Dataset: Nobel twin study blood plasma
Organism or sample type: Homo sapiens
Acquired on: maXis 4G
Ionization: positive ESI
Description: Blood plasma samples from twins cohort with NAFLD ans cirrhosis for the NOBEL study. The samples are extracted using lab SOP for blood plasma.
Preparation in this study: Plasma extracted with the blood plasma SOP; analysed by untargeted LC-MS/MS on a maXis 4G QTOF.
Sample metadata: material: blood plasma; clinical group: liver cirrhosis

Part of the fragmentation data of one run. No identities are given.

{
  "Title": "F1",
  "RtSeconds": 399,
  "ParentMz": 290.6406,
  "MZ": [95.0898,104.1060,105.0714,111.0936,136.9317,156.1122,158.1168,159.1155,163.9491,165.1648,167.0454,171.9626,171.9839,190.9913,198.9682,209.0925,211.9602,236.9838,240.1021,241.1039,261.1086,276.0500],
  "relInt": [77,100,25,31,48,25,22,24,22,20,25,26,23,48,20,20,21,21,38,50,56,20]
}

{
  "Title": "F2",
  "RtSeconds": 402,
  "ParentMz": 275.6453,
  "MZ": [85.0658,95.0861,104.1040,109.0991,115.0542,145.0379,158.9800,160.9498,160.9688,162.9521,166.0278,180.9309,184.0762,188.9216,192.0412,192.0801,248.1040,252.9538,256.0017,260.1420,266.1163,274.0114],
  "relInt": [31,60,70,34,35,54,100,39,85,37,36,34,87,30,33,34,34,67,45,34,51,40]
}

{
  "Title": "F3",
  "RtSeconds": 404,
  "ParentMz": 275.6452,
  "MZ": [81.0699,87.0460,97.0996,115.0390,159.1248,160.9775,162.0270,180.9079,181.0281,210.1819,229.1366,229.9926,237.2262,240.1011,241.1231,243.0411,256.0071,256.2643,257.1011,263.1545,266.1576,274.1256],
  "relInt": [60,54,60,58,51,91,52,79,61,52,49,57,49,52,66,55,100,85,70,64,49,66]
}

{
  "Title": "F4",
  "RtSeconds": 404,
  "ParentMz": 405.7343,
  "MZ": [99.0786,104.1084,151.1474,184.0735,208.0338,210.9676,228.9814,240.1061,266.8713,267.1412,276.1473,296.1537,317.1445,319.1449,328.2431,335.1507,335.2528,336.1628,353.1697,363.1483,372.7251,405.7322],
  "relInt": [17,22,16,30,19,30,16,22,15,17,100,19,55,15,15,78,16,17,48,32,17,20]
}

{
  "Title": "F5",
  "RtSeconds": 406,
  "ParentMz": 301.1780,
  "MZ": [84.0786,95.0869,120.0890,146.1060,157.1028,173.0240,176.0278,187.0119,189.1389,217.1193,228.2378,238.0440,239.1692,243.1360,245.0759,256.0662,258.1297,264.2704,279.1009,297.1050,299.2002,301.1784],
  "relInt": [2,3,2,2,3,3,2,2,2,2,2,2,2,5,2,2,3,3,3,12,4,100]
}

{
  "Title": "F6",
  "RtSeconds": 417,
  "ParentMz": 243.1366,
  "MZ": [107.0054,121.1055,131.9731,142.9939,157.1458,161.0187,174.8488,177.9780,196.9085,203.1640,214.1003,220.9474,227.1855,228.1148,243.1368],
  "relInt": [2,2,1,2,2,3,2,1,2,2,1,3,2,2,100]
}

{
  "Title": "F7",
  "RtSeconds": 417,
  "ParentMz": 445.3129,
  "MZ": [85.0251,95.0834,117.0699,123.1168,145.0973,165.0933,173.0705,195.9981,197.1461,213.1596,232.1719,240.1011,243.1159,253.1093,258.1049,267.2713,292.0872,295.2385,383.1449,383.3009,427.2812,443.8018],
  "relInt": [58,56,59,41,44,61,55,42,50,42,47,100,48,73,68,56,47,39,44,39,55,56]
}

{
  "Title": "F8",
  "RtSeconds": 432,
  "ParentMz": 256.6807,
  "MZ": [83.0833,95.0836,97.1031,98.1053,106.0278,109.0973,127.0380,129.0467,148.1313,154.0156,195.1486,204.1402,213.2386,221.1124,223.1306,228.1456,230.1002,230.1422,234.9509,237.1849,248.1715,249.1102],
  "relInt": [27,63,47,32,41,28,32,27,31,27,64,26,28,32,100,25,50,38,26,40,96,33]
}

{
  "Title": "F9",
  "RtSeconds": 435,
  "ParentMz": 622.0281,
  "MZ": [172.9661,184.0745,186.9675,225.9368,237.1282,243.9415,245.9366,271.9309,274.9360,287.9465,289.9357,290.9281,300.1384,332.0202,352.9453,353.9573,383.2498,475.9922,505.2212,540.0017,558.0220,622.0296],
  "relInt": [2,3,2,2,2,3,4,2,2,4,3,2,2,2,2,2,3,4,2,15,3,100]
}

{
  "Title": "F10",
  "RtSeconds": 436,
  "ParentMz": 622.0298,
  "MZ": [164.9552,169.9580,212.9163,225.9342,228.9105,229.9198,243.9373,245.9401,248.9816,267.9398,269.9368,274.9384,329.9636,336.9484,363.2868,364.2917,393.9710,399.0316,443.2837,477.9976,540.0052,622.0303],
  "relInt": [3,2,4,3,4,3,3,3,2,4,4,3,3,4,3,3,4,3,2,3,11,100]
}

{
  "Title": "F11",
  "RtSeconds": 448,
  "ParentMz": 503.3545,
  "MZ": [83.0852,104.1026,111.1191,140.0723,164.9365,184.0729,195.0047,233.1527,251.1021,287.2021,321.2344,339.2903,340.2879,351.2024,412.7494,442.2375,459.2496,460.2502,464.2015,501.2708,501.3348,503.3567],
  "relInt": [1,2,2,3,1,3,2,1,1,2,2,3,3,1,1,2,19,3,2,2,2,100]
}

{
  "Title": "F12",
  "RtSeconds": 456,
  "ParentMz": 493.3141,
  "MZ": [104.1071,124.9997,127.0372,171.0649,184.0743,313.2755,478.3340,493.3147],
  "relInt": [11,4,1,1,22,1,2,100]
}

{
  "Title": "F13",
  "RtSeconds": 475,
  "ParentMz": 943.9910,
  "MZ": [105.1114,136.0501,305.0658,346.1920,347.9942,365.1534,412.1927,419.0468,438.1056,440.1437,455.2745,485.2727,533.3173,561.6356,587.3434,693.9559,721.6434,828.5438,916.8273,923.9687,942.4573,943.9944],
  "relInt": [11,11,11,11,11,13,11,11,13,11,12,11,11,18,11,12,13,18,14,12,15,100]
}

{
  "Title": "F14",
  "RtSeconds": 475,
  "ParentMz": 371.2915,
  "MZ": [86.1001,133.0597,135.0793,137.1281,141.1310,158.0791,159.0800,180.9692,256.1981,275.2048,287.1728,289.2265,290.9525,306.2620,321.2021,321.2655,324.3194,335.1880,341.1135,342.0483,355.0713,369.2491],
  "relInt": [63,63,67,71,51,59,71,52,79,54,68,63,62,56,71,100,98,52,57,52,91,63]
}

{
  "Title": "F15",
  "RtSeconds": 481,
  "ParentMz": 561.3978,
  "MZ": [139.1102,146.9791,162.9494,195.1385,197.1350,213.1005,216.9343,300.0379,357.2117,381.2001,392.7174,408.6612,411.2706,463.2554,503.2753,506.3058,515.7232,531.4982,533.0052,558.3507,559.4113,561.3972],
  "relInt": [3,4,3,4,3,3,4,4,3,4,4,3,5,3,3,3,3,4,3,4,4,100]
}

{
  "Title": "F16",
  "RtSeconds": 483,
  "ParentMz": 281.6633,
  "MZ": [86.0983,95.0846,104.1058,112.9922,118.9204,124.9999,139.1156,145.0533,162.9462,166.0670,167.0481,180.9577,181.0275,184.0738,185.0811,198.9640,210.0925,225.1258,236.1861,239.2376,240.1010,241.1013],
  "relInt": [19,13,9,10,14,19,9,10,15,11,9,14,24,62,14,13,8,11,11,15,100,13]
}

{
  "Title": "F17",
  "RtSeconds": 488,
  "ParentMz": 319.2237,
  "MZ": [109.0987,137.0954,202.0585,210.9692,217.1946,219.0283,220.1437,230.2440,248.0581,263.1271,277.1464,279.9956,284.1124,284.2572,295.9281,299.1361,312.9726,317.1217,317.1700,317.2122,317.2466,319.2232],
  "relInt": [8,6,11,8,8,10,6,11,12,8,15,11,6,4,8,12,5,9,11,14,10,100]
}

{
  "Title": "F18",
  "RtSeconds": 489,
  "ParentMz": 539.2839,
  "MZ": [121.1031,165.0939,175.1533,183.1017,184.0776,189.1644,225.1154,236.0904,243.1280,285.1365,313.3031,352.2617,453.9532,456.0185,462.5322,492.5401,497.0230,498.4924,507.4987,514.3268,537.3409,539.2816],
  "relInt": [13,31,13,33,8,9,13,7,8,12,9,8,9,7,9,9,9,28,38,8,17,100]
}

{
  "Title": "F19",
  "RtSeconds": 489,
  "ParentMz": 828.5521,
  "MZ": [86.0971,146.9823,166.1627,184.0746,226.1291,240.9803,246.1758,310.2331,365.8944,371.7021,418.2812,435.2687,503.1131,624.5067,629.8699,645.4789,646.5090,672.4504,693.4678,729.9932,769.4639,828.5507],
  "relInt": [14,33,14,37,16,15,16,17,13,13,13,17,16,19,13,48,13,13,12,13,13,100]
}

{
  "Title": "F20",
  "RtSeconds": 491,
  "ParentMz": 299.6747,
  "MZ": [86.0943,104.1074,131.0843,133.1030,151.0460,154.9430,162.9475,180.9581,184.0746,198.9675,210.9659,212.1134,216.9828,223.0984,228.9827,240.0347,253.1989,258.0392,283.1999,291.1692,297.0442,299.6726],
  "relInt": [16,19,8,15,12,10,25,18,73,16,8,8,12,9,11,15,13,9,9,20,8,100]
}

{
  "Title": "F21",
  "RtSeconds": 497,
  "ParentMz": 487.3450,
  "MZ": [111.0842,125.1007,129.0700,133.1027,145.0983,161.1293,193.1200,229.1571,277.0032,332.6812,360.2116,363.7202,370.9968,432.2397,433.3091,435.0540,451.3206,462.0047,467.3538,469.3317,485.1169,485.3066],
  "relInt": [54,50,54,65,50,64,69,49,73,53,50,70,55,69,57,70,53,59,64,100,51,95]
}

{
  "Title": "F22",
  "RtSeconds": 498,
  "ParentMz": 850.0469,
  "MZ": [104.1076,228.9107,245.9389,248.9153,317.9352,319.9381,655.9698,675.9855,808.0016,808.9969,846.5310,850.0514],
  "relInt": [4,5,7,5,5,4,4,12,100,12,5,12]
}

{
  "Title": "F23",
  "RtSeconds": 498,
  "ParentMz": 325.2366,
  "MZ": [77.0067,85.1040,111.1166,112.9938,121.0623,131.0523,140.9989,182.9910,193.1268,213.1213,214.0783,225.0451,247.2417,256.0138,281.1435,282.0146,283.1609,303.1896,306.2779,307.2188,323.2233,325.2349],
  "relInt": [20,13,13,13,14,18,13,14,17,13,14,15,21,17,15,20,15,18,17,20,15,100]
}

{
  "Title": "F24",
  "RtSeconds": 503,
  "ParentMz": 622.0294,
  "MZ": [184.0745,191.1062,204.9715,212.9118,227.9303,228.9076,244.9312,246.9191,269.9370,274.9303,287.9510,289.9467,311.1472,331.9521,343.2596,353.9590,442.7589,455.9949,477.9775,619.4340,620.4457,622.0300],
  "relInt": [3,5,3,6,4,6,4,2,6,7,7,4,3,3,2,4,2,3,3,5,7,100]
}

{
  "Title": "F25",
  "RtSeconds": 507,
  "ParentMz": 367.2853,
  "MZ": [81.0727,109.1065,111.1164,143.0972,163.1532,184.0727,187.1470,202.1693,245.1573,259.2476,265.2190,271.2455,305.2502,306.2545,311.2504,319.2623,329.2469,331.2661,348.2724,349.2175,349.2672,365.2551],
  "relInt": [21,16,15,12,12,63,13,24,20,20,25,26,29,29,20,76,25,100,14,13,20,13]
}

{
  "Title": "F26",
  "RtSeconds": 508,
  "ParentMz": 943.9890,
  "MZ": [104.1081,153.0333,155.0083,337.2876,415.1790,422.7606,431.1494,473.3015,477.2813,479.3292,479.3724,480.6942,509.3148,541.2813,686.2458,770.4769,807.6042,820.9693,825.7853,828.5464,941.4780,943.9974],
  "relInt": [24,12,10,11,11,11,11,12,10,12,10,10,10,13,10,11,10,11,15,23,14,100]
}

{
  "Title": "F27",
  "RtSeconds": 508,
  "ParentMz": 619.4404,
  "MZ": [125.9911,204.9719,225.9306,232.9253,244.9238,247.9394,269.9422,274.9327,287.1357,289.9420,299.1416,309.9486,314.1312,351.9635,373.9691,393.9778,413.9752,475.9968,477.9959,480.2069,540.0079,619.4415],
  "relInt": [6,8,11,4,5,8,5,6,5,5,7,5,5,5,4,5,9,5,8,5,27,100]
}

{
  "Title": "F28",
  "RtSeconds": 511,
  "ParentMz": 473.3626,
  "MZ": [81.0732,85.0304,92.0561,94.9739,95.0843,133.1007,161.1375,163.1478,203.1105,207.2063,209.0425,231.2004,283.1408,313.1670,379.2115,409.3499,431.2427,433.9038,438.3442,454.3441,456.3597,473.3602],
  "relInt": [9,9,8,9,11,11,10,10,10,9,8,9,11,9,9,9,12,9,9,9,12,100]
}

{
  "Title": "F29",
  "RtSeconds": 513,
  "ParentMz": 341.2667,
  "MZ": [107.0847,123.1167,132.0932,137.1317,184.0676,186.1362,191.8837,192.8467,211.2019,218.8692,227.0164,235.0974,245.1397,260.1785,264.2703,281.2908,281.8260,298.1108,299.6768,313.0703,333.1952,341.2676],
  "relInt": [13,25,12,10,13,5,19,10,12,9,6,10,16,8,17,7,7,14,16,7,22,100]
}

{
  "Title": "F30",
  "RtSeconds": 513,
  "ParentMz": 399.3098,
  "MZ": [86.1002,124.9991,139.9328,157.0973,167.0675,173.0624,226.2220,234.1362,236.9869,293.2451,296.0147,306.1383,315.1595,331.2148,332.8589,335.1930,337.2075,383.2571,387.7422,392.2345,397.2519,399.3094],
  "relInt": [9,7,5,5,5,5,5,8,5,8,5,6,7,11,8,11,11,5,6,6,6,100]
}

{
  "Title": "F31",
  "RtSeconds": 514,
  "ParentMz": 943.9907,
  "MZ": [117.0887,184.0720,192.8879,259.0387,292.1281,367.1967,391.2381,442.2741,472.9946,473.2918,487.3541,503.3378,511.1734,613.2308,645.5249,651.3141,732.0900,810.3802,879.4501,882.1817,893.4784,943.9954],
  "relInt": [7,10,7,8,8,8,8,7,8,8,12,9,7,8,8,8,8,7,7,8,9,100]
}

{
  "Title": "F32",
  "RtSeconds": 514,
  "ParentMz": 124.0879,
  "MZ": [123.0828,124.0373,124.0875],
  "relInt": [18,7,100]
}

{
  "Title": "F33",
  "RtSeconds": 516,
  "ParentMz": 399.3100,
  "MZ": [81.0815,129.0936,165.1679,228.9125,240.1317,245.0767,262.9608,275.1574,291.2657,317.0737,317.2578,319.1963,335.1972,345.2104,367.2404,379.1684,381.2830,383.2692,397.1796,397.2247,397.2853,399.3094],
  "relInt": [8,6,6,5,6,5,6,5,5,5,7,6,13,6,6,7,6,9,5,10,15,100]
}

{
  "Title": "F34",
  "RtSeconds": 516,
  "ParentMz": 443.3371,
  "MZ": [99.9874,103.0947,115.0523,121.0991,129.0703,165.0867,165.1161,167.0478,197.0824,216.9627,227.0616,227.1507,231.0473,247.1692,277.2129,287.1477,375.0034,375.1237,427.3157,440.4375,441.2405,443.3342],
  "relInt": [5,4,4,4,5,5,4,4,3,3,4,4,3,4,6,4,3,5,5,4,3,100]
}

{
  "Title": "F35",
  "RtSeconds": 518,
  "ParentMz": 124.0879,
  "MZ": [84.0429,84.9614,95.0470,116.9715,124.0895],
  "relInt": [6,3,9,12,100]
}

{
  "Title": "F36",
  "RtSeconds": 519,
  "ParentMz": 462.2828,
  "MZ": [83.0889,95.0861,131.0840,133.1065,147.1147,165.0700,181.1226,205.1520,208.1346,226.1361,273.2330,290.1407,319.1914,337.2377,350.1463,399.3327,402.2542,411.3321,445.3430,447.3501,459.2952,462.2839],
  "relInt": [5,6,6,5,6,5,10,4,11,5,5,8,4,5,7,5,5,6,9,8,5,100]
}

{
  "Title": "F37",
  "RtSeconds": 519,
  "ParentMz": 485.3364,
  "MZ": [81.0689,157.1024,172.1764,186.1253,193.1423,210.1148,215.1435,241.2066,291.2374,292.2383,333.2854,383.3320,389.2409,397.2679,405.3336,430.2390,447.3507,448.3607,464.3484,465.3763,482.3506,483.3661],
  "relInt": [55,60,38,65,50,71,100,37,51,44,35,44,42,37,47,36,76,36,51,50,57,51]
}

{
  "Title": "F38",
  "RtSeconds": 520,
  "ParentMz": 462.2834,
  "MZ": [95.0835,125.0959,162.0647,173.1028,185.1072,208.1383,223.1690,226.1653,289.1220,350.1505,363.2595,401.3426,402.2524,417.3369,424.2226,429.3495,445.3281,446.3406,447.3475,459.3111,459.7668,462.2839],
  "relInt": [5,6,5,7,5,6,6,5,5,5,5,9,6,6,6,8,18,10,14,5,7,100]
}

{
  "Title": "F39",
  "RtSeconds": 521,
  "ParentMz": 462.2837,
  "MZ": [79.0572,89.0589,97.1018,134.1093,137.1301,143.1130,177.1125,226.1398,235.1418,300.2052,313.2339,317.2119,350.1618,385.3031,401.3431,403.2645,427.3185,429.3400,445.3312,446.3365,459.3194,462.2847],
  "relInt": [6,9,10,7,7,6,7,7,6,11,7,8,11,7,8,8,6,12,15,14,7,100]
}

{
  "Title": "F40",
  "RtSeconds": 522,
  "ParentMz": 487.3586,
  "MZ": [83.0855,93.0716,117.0905,123.1159,166.1082,177.1218,187.1480,206.1446,291.2355,319.2252,329.2404,331.7441,371.7659,414.3497,431.3590,447.1030,449.3714,450.3766,467.3792,485.1182,485.3205,487.3603],
  "relInt": [5,7,7,4,5,5,5,5,24,7,4,4,5,7,5,6,7,8,10,5,14,100]
}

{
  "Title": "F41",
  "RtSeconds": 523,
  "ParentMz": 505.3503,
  "MZ": [86.0593,93.0716,136.0831,184.0751,209.0794,235.1187,244.0963,283.1913,368.0741,371.2204,375.3289,379.2469,385.2599,437.2766,443.1655,443.3731,445.3134,471.3409,473.3713,489.3478,503.3306,505.3532],
  "relInt": [9,8,10,7,7,8,11,10,9,7,9,11,8,8,9,11,7,13,10,9,7,100]
}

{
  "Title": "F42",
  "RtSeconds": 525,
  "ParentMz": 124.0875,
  "MZ": [116.9549,124.0869],
  "relInt": [6,100]
}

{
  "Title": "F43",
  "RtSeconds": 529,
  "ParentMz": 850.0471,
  "MZ": [184.0750,299.9238,503.9515,675.9924,808.0035,809.0040,850.0498],
  "relInt": [47,6,5,8,100,19,20]
}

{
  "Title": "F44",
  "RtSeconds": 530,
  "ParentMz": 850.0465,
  "MZ": [125.0025,183.9526,184.0736,227.9235,228.9099,245.9382,317.9394,319.9340,389.9474,486.3425,563.9703,573.3568,655.9944,675.9770,808.0010,809.0141,834.5801,846.5282,850.0487],
  "relInt": [10,4,30,5,5,6,5,5,4,4,8,5,6,4,100,16,5,4,23]
}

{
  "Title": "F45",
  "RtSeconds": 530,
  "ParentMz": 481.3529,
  "MZ": [113.0970,157.1028,164.0889,205.0357,205.1663,291.2263,303.2602,305.2662,333.1084,339.1552,339.2635,375.2640,387.2532,413.3433,465.3273,465.3670,467.3632,478.3288,479.3057,479.3448,479.3853,481.3542],
  "relInt": [11,10,10,11,15,10,12,17,12,10,17,11,11,11,11,11,12,24,19,40,36,100]
}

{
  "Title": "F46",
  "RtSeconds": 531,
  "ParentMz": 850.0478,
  "MZ": [155.9832,164.9593,184.0741,245.9361,299.9316,359.9506,523.9616,543.9561,563.9628,675.9759,692.7047,808.0017,808.9940,850.0439],
  "relInt": [5,5,31,6,6,5,4,4,4,7,5,100,16,18]
}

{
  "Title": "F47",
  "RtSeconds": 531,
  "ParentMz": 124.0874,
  "MZ": [115.9669,124.0889],
  "relInt": [5,100]
}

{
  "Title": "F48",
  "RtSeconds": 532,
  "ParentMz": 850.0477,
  "MZ": [124.9984,154.9957,184.0754,185.0794,212.9204,269.9407,451.9591,563.9606,675.9857,807.8811,808.0022,809.0074,850.0513],
  "relInt": [5,5,20,7,5,4,9,6,6,5,100,13,19]
}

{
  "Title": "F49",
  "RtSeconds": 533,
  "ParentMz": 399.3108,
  "MZ": [124.9767,126.0257,162.1387,173.1357,202.1152,203.0222,218.0008,267.2015,269.1031,305.2101,311.2912,317.1856,320.2037,331.2136,331.3072,337.2077,342.1922,380.7623,385.3277,397.1792,397.2275,399.3098],
  "relInt": [3,8,4,3,4,4,5,3,3,4,7,5,4,6,4,4,4,4,4,4,29,100]
}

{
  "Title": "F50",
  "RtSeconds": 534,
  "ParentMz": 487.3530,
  "MZ": [81.0698,95.0886,179.1856,184.0726,197.0170,205.1645,267.1337,271.2152,291.2349,303.2303,319.1915,371.2676,377.2694,404.3645,451.3212,455.3506,467.3696,471.3564,484.3149,485.2613,485.3229,487.3554],
  "relInt": [9,7,6,6,5,7,6,5,7,7,4,8,9,5,6,5,5,7,4,4,51,100]
}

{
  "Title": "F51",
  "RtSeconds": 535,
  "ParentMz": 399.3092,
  "MZ": [83.0858,123.1185,129.0695,133.0625,143.1045,163.0115,184.0756,236.9951,255.2137,311.3060,335.1884,335.9889,348.9956,355.2882,357.2287,384.3483,385.9112,389.2552,390.7641,397.2351,397.7758,399.3096],
  "relInt": [4,3,3,2,3,2,5,3,4,4,4,2,3,3,3,3,3,3,3,3,3,100]
}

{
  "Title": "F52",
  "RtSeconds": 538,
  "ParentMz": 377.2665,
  "MZ": [95.0853,107.0877,133.0890,141.0203,149.0967,149.1310,151.0384,157.1021,161.1056,163.0422,180.0922,186.9970,210.0949,217.1490,299.1916,329.2942,341.1809,355.2485,359.2556,374.7608,375.2997,377.2706],
  "relInt": [6,4,4,4,5,4,9,4,4,4,6,5,4,5,5,5,9,5,6,5,10,100]
}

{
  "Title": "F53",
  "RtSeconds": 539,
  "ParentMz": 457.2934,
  "MZ": [86.0995,95.0870,114.0219,115.0546,115.0746,129.0735,139.0339,143.1112,181.1210,203.1446,211.2077,212.2055,224.1307,237.1694,292.1990,305.1609,329.1893,384.1192,421.3982,445.7458,455.2146,457.2933],
  "relInt": [3,3,3,3,2,3,3,3,4,3,4,3,3,3,3,3,3,4,3,3,3,100]
}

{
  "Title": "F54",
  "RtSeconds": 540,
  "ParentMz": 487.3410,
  "MZ": [93.0654,95.0839,99.0807,153.0949,153.1277,291.2259,319.2657,337.2784,372.2654,383.2717,413.3429,431.3496,432.3574,449.3592,450.3741,467.3762,468.3796,470.3405,471.3456,473.3676,485.3241,487.3398],
  "relInt": [3,5,3,5,4,3,5,4,4,4,8,11,6,10,4,7,3,3,3,3,14,100]
}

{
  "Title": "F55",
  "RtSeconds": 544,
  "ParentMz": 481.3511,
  "MZ": [95.0917,120.0800,123.0115,184.0743,223.2156,262.2581,264.0850,337.2319,339.2474,340.2507,348.8564,414.3488,419.3470,429.3410,440.3107,447.3505,465.3758,467.3826,478.3246,479.1357,479.3311,481.3507],
  "relInt": [12,10,9,13,9,10,9,14,32,12,10,10,10,17,9,16,19,13,10,9,35,100]
}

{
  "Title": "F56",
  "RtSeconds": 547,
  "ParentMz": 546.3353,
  "MZ": [263.0481,319.1110,375.1729,376.1764,431.2335,432.2398,487.2978,488.3013,509.2804],
  "relInt": [37,39,76,21,28,10,100,31,18]
}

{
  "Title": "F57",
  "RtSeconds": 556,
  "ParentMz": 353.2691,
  "MZ": [113.0787,132.9971,158.9782,180.0981,184.0729,186.9711,199.0269,201.0217,215.0502,239.2446,243.0934,264.2748,279.1203,311.1488,311.1890,313.2977,314.1493,322.7664,329.1705,329.2035,343.2717,353.2669],
  "relInt": [11,18,12,16,92,12,15,19,15,25,12,59,12,13,30,12,12,11,27,34,15,100]
}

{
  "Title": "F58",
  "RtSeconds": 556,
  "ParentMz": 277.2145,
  "MZ": [95.0784,123.0915,125.0955,144.9241,145.1064,149.0963,166.1032,173.1429,179.1489,189.0866,191.1453,193.9003,207.0595,218.1068,219.0866,221.1176,233.0427,277.2176],
  "relInt": [10,12,9,7,8,14,11,8,12,3,8,8,6,6,11,9,15,100]
}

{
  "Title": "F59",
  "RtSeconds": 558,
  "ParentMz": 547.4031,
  "MZ": [87.0429,123.1179,293.1795,294.1847,311.1917,312.1966,329.1999,330.1968,367.1959,367.2544,375.1707,376.1776,419.2568,422.7616,431.2328,478.3347,487.3010,488.3048,489.3535,509.2779,510.3345,545.3965],
  "relInt": [9,13,77,14,100,62,73,15,27,13,42,13,11,10,21,28,26,25,8,19,10,19]
}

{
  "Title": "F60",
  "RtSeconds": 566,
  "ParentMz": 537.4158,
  "MZ": [104.1082,121.1005,124.9999,133.1071,184.0716,207.1744,279.2278,293.2524,310.2379,343.2692,389.3456,484.3910,501.3871,501.4165,502.3959,517.3968,519.4091,521.4150,534.3867,535.3335,535.3898,535.4232],
  "relInt": [100,28,50,26,82,23,27,25,28,23,30,22,33,40,27,27,37,24,41,26,40,27]
}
